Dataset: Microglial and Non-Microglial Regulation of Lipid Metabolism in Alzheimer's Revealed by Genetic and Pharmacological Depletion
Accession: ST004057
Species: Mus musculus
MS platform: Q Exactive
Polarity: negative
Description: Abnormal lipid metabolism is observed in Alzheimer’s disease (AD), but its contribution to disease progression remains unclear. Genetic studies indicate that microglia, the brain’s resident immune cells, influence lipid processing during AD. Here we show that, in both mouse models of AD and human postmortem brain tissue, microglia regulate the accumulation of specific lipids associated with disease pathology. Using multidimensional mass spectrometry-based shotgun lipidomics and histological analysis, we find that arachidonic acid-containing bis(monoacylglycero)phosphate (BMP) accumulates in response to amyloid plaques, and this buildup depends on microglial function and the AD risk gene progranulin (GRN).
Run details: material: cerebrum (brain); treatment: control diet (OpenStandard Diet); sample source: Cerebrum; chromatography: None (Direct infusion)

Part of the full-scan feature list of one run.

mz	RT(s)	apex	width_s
774.526	143	2.1e4	3
776.557	143	1.4e4	3
643.553	143	1.2e4	5
568.324	143	8.2e3	3
806.528	143	1.9e4	5
729.542	143	1.8e4	6
825.930	143	1.7e4	9
696.466	143	1.6e4	4
783.978	143	1.5e4	4
860.542	143	1.4e4	7
796.511	143	1.4e4	6
675.939	143	1.3e4	3
617.330	143	1.3e4	6
918.944	143	8.4e3	3
802.956	144	1.7e4	17
858.925	144	1.7e4	7
893.618	145	1.8e4	15
670.957	145	1.4e4	9
649.406	145	8.1e3	5
625.942	145	1.6e4	7
618.329	145	1.5e4	4
745.556	145	1.4e4	5
743.540	145	1.4e4	4
834.946	147	1.2e4	16
837.944	147	1.1e4	4
681.354	148	1.7e4	4
721.962	148	1.6e4	3
730.545	148	1.5e4	4
690.386	148	1.5e4	3
718.401	148	1.4e4	4
835.570	148	1.3e4	7
599.319	148	1.3e4	6
591.182	148	1.3e4	5
600.510	148	1.2e4	6
595.385	148	1.1e4	6
724.430	148	1.1e4	7
774.527	148	1.8e4	4
936.838	149	1.5e4	18
871.532	149	1.2e4	6
776.551	149	2.1e4	7
573.328	149	1.1e4	3
765.431	150	1.0e4	2
715.000	151	1.1e4	6
776.554	151	1.5e4	8
604.324	151	1.5e4	6
702.962	151	1.0e4	12
586.322	151	9.8e3	4
678.463	152	2.7e4	3
850.569	152	1.7e4	5
703.516	152	1.7e4	5
733.413	152	1.6e4	8
569.308	152	1.5e4	5
670.957	152	1.4e4	12
908.638	152	1.3e4	12
584.415	152	1.1e4	4
571.162	152	9.5e3	3
908.922	152	1.4e4	7
756.935	152	1.3e4	6
796.511	152	1.2e4	6
721.962	153	1.9e4	8
775.000	153	1.7e4	4
841.566	153	1.4e4	5
870.619	153	9.6e3	5
564.342	154	2.0e4	24
565.517	154	1.5e4	5
880.608	154	1.5e4	6
571.289	154	1.4e4	3
801.545	154	1.1e4	7
774.526	154	2.1e4	6
796.541	154	2.0e4	11
699.477	154	1.4e4	4
860.523	154	1.2e4	11
900.857	154	1.2e4	16
822.542	155	1.3e4	3
825.930	155	1.2e4	3
856.928	155	1.8e4	12
919.835	155	1.5e4	9
858.926	155	1.2e4	4
729.542	156	1.4e4	9
660.551	156	1.3e4	5
871.531	156	1.2e4	5
599.319	156	2.4e4	12
643.552	156	1.3e4	7
877.624	156	1.3e4	13
998.830	156	1.2e4	3
940.827	156	1.0e4	6
694.356	157	2.4e4	10
740.383	157	2.0e4	16
859.471	157	1.6e4	6
701.529	157	1.5e4	4
765.431	157	1.4e4	10
693.499	158	1.5e4	6
913.578	158	1.5e4	13
681.354	158	1.8e4	8
564.278	158	1.6e4	5
862.233	158	1.6e4	13
828.933	158	1.3e4	6
584.354	158	1.2e4	12
671.463	158	1.2e4	9
678.463	159	2.8e4	5
750.480	159	2.7e4	6
693.530	159	2.3e4	8
723.514	159	2.1e4	5
816.530	159	2.1e4	9
997.825	159	1.8e4	5
846.525	159	1.8e4	8
840.529	159	1.7e4	10
977.784	159	1.5e4	6
889.559	159	1.3e4	6
902.637	159	1.3e4	8
743.540	159	1.2e4	13
986.930	159	2.3e4	14
844.944	159	1.9e4	9
604.323	159	1.5e4	4
782.495	160	2.7e4	3
665.349	160	2.6e4	3
830.589	160	2.2e4	15
681.471	160	2.1e4	7
776.553	160	2.0e4	9
796.483	160	2.0e4	21
725.936	160	1.9e4	5
568.275	160	1.7e4	4
611.283	160	1.7e4	9
569.308	160	1.5e4	6
613.300	160	1.5e4	12
819.534	160	1.4e4	9
842.502	160	1.4e4	4
790.479	160	1.4e4	8
870.619	160	2.1e4	4
722.338	160	2.0e4	25
796.511	160	1.9e4	11
761.949	160	1.9e4	12
657.484	160	1.9e4	34
760.468	160	1.8e4	10
759.478	160	1.8e4	4
779.576	160	1.8e4	6
795.515	160	1.8e4	23
599.362	160	1.6e4	11
717.524	160	1.5e4	6
752.007	160	1.4e4	3
702.963	160	1.4e4	6
797.438	160	1.4e4	4
856.507	160	1.2e4	4
867.505	161	1.4e4	5
861.231	162	2.8e4	3
625.942	162	1.4e4	5
604.253	162	1.4e4	5
584.416	163	1.3e4	10
774.527	164	1.9e4	6
845.607	164	1.4e4	4
837.944	164	1.4e4	5
593.285	164	2.7e4	17
733.413	164	2.2e4	17
747.495	164	2.0e4	14
564.534	164	1.9e4	12
812.442	164	1.7e4	21
826.514	164	1.6e4	5
831.536	164	1.5e4	4
558.291	164	1.3e4	5
874.605	165	2.6e4	12
776.552	165	2.5e4	9
818.579	165	2.3e4	5
913.579	165	2.1e4	5
690.386	165	2.0e4	14
826.549	165	1.8e4	10
712.368	165	1.6e4	7
859.471	165	1.6e4	3
983.810	165	1.6e4	4
793.500	165	1.3e4	13
783.498	165	1.2e4	5
787.566	165	2.3e4	17
759.534	165	2.1e4	10
660.386	167	1.8e4	24
841.567	167	1.5e4	10
889.559	167	1.7e4	6
681.354	167	1.6e4	10
775.530	167	1.5e4	12
795.515	168	2.8e4	7
553.255	168	2.2e4	9
624.951	168	2.0e4	22
693.393	168	1.6e4	3
769.390	168	1.5e4	3
892.642	169	2.3e4	12
893.619	169	2.3e4	17
794.567	169	2.3e4	7
880.507	169	2.1e4	15
768.543	169	1.9e4	16
880.607	169	1.9e4	4
871.531	169	1.9e4	9
875.926	169	1.8e4	3
914.581	169	1.2e4	4
576.952	169	2.8e4	14
772.395	169	2.6e4	13
911.557	169	2.5e4	8
836.576	169	2.4e4	7
746.970	169	2.3e4	4
758.969	169	2.2e4	11
752.006	169	2.0e4	10
724.430	169	1.6e4	9
797.439	169	1.6e4	7
795.476	169	1.4e4	3
560.959	170	2.8e4	7
802.956	170	2.4e4	17
908.923	170	2.3e4	16
655.549	170	2.2e4	5
966.849	170	1.9e4	9
699.477	170	1.6e4	9
834.946	170	1.5e4	17
575.945	170	1.4e4	5
900.857	170	1.3e4	6
858.925	170	1.6e4	6
725.936	171	2.3e4	4
936.838	171	1.8e4	9
982.860	171	1.4e4	2
573.328	171	1.2e4	5
638.294	172	2.7e4	12
680.361	172	1.9e4	16
675.939	172	1.9e4	37
576.071	172	1.8e4	7
918.944	172	1.7e4	4
834.566	172	2.6e4	3
729.455	172	2.6e4	16
634.335	172	2.5e4	12
666.343	172	2.5e4	7
762.493	172	2.4e4	4
563.118	172	2.4e4	7
647.463	172	2.3e4	8
551.209	172	2.3e4	7
600.510	172	2.2e4	8
808.568	172	2.1e4	13
691.526	172	2.1e4	8
842.503	172	2.0e4	7
846.526	172	2.0e4	13
736.949	172	1.9e4	4
696.335	172	1.8e4	15
671.463	172	1.7e4	6
631.344	172	1.7e4	4
709.941	172	1.6e4	8
584.354	172	1.5e4	3
618.330	172	1.5e4	6
565.518	172	1.5e4	15
649.406	172	1.4e4	4
558.291	172	1.3e4	5
796.445	173	2.5e4	7
971.940	173	2.4e4	30
917.852	173	2.4e4	12
872.839	173	2.2e4	29
776.556	173	2.1e4	9
771.978	173	2.1e4	28
819.515	173	1.7e4	13
876.621	173	2.8e4	16
825.452	173	2.5e4	19
703.516	173	2.3e4	17
856.928	173	2.2e4	18
599.319	173	2.2e4	5
897.208	173	2.1e4	5
851.524	173	2.1e4	18
564.342	173	1.9e4	12
859.470	173	1.9e4	7
889.558	173	1.8e4	4
831.536	173	1.8e4	13
569.308	173	1.8e4	4
756.934	173	1.6e4	17
571.288	173	1.6e4	4
860.524	173	1.6e4	7
717.524	173	1.5e4	9
877.588	173	1.3e4	7
594.288	173	1.2e4	4
736.438	174	1.8e4	19
937.805	174	1.3e4	15
715.000	174	1.3e4	5
599.362	174	1.6e4	7
758.468	175	1.9e4	5
875.926	175	1.6e4	9
723.513	175	1.5e4	4
877.937	175	1.2e4	4
900.857	175	1.5e4	5
858.926	176	2.2e4	3
796.483	176	2.5e4	4
743.540	176	2.3e4	4
822.541	176	2.1e4	13
779.576	176	2.0e4	3
785.991	176	1.6e4	4
983.810	176	1.4e4	6
968.845	176	1.1e4	6
553.278	177	2.6e4	13
666.441	177	2.1e4	7
860.542	177	2.0e4	22
745.556	177	1.8e4	4
796.510	177	1.7e4	5
760.468	177	1.7e4	8
908.638	177	1.7e4	14
893.932	177	1.7e4	8
625.942	177	1.6e4	12
826.548	177	1.6e4	6
783.978	177	1.4e4	7
845.608	177	1.9e4	6
822.525	180	1.2e4	5
711.978	181	2.3e4	33
590.949	181	2.3e4	28
718.401	181	1.5e4	8
925.923	181	1.2e4	3
702.963	181	1.2e4	5
838.539	181	2.7e4	26
825.930	181	2.2e4	6
806.528	181	1.9e4	3
880.506	181	1.8e4	5
784.511	181	1.6e4	6
897.208	181	1.6e4	17
782.533	181	1.4e4	10
681.354	181	1.4e4	9
649.406	181	1.2e4	4
914.531	181	1.1e4	5
694.356	184	2.7e4	6
563.118	184	2.3e4	4
936.838	184	1.8e4	9
660.551	184	1.5e4	7
771.953	184	1.4e4	4
860.524	184	1.4e4	16
604.253	184	1.3e4	11
655.549	184	1.3e4	3
826.549	184	1.2e4	8
769.390	184	1.6e4	6
769.532	184	1.6e4	12
862.233	184	1.3e4	5
719.398	184	1.2e4	6
699.476	184	1.2e4	5
613.300	184	1.2e4	4
618.329	185	1.7e4	3
576.071	185	1.2e4	5
678.462	186	2.8e4	3
834.565	186	2.7e4	5
776.555	186	2.2e4	3
975.832	186	9.9e3	5
558.312	186	9.1e3	10
758.968	187	1.8e4	4
918.944	187	1.0e4	3
880.506	188	2.3e4	8
774.527	188	2.3e4	14
655.549	188	1.8e4	12
831.535	188	1.7e4	4
777.510	188	1.7e4	7
668.961	188	1.3e4	6
597.472	188	1.3e4	6
837.944	188	1.2e4	3
937.805	188	1.1e4	3
709.941	189	1.7e4	17
725.936	189	1.5e4	8
573.328	189	1.4e4	15
840.529	189	1.4e4	6
721.461	189	9.7e3	4
599.319	190	2.6e4	8
836.576	190	2.1e4	6
759.477	190	2.0e4	7
997.825	190	1.9e4	10
564.341	190	1.8e4	10
860.542	190	1.8e4	13
551.209	190	1.8e4	18
913.578	190	1.7e4	15
747.495	190	1.7e4	15
736.439	190	1.6e4	7
714.999	190	1.5e4	3
693.524	190	1.5e4	5
558.291	190	1.4e4	21
721.479	190	1.4e4	8
568.276	190	1.3e4	6
819.533	190	1.1e4	3
853.576	190	1.1e4	8
876.620	191	2.8e4	4
777.561	191	2.3e4	5
717.525	191	2.3e4	9
880.607	191	2.2e4	8
756.589	191	2.0e4	4
557.333	191	1.8e4	12
867.506	191	1.7e4	18
822.541	191	1.7e4	5
825.930	192	1.8e4	2
940.827	192	1.6e4	21
702.963	193	1.6e4	9
752.006	193	2.0e4	15
983.810	195	1.3e4	7
877.625	195	1.2e4	6
977.785	195	1.1e4	6
678.463	195	2.6e4	6
733.413	195	2.0e4	7
774.998	195	1.3e4	6
834.567	196	2.7e4	7
782.431	196	2.6e4	4
606.377	196	2.2e4	5
819.535	196	2.1e4	5
812.577	196	2.0e4	13
569.308	196	1.7e4	4
769.531	196	1.7e4	3
723.454	196	1.7e4	10
889.559	196	1.7e4	5
765.431	196	1.6e4	6
678.471	196	1.5e4	4
840.529	196	1.5e4	3
721.962	196	1.5e4	12
774.527	196	1.5e4	6
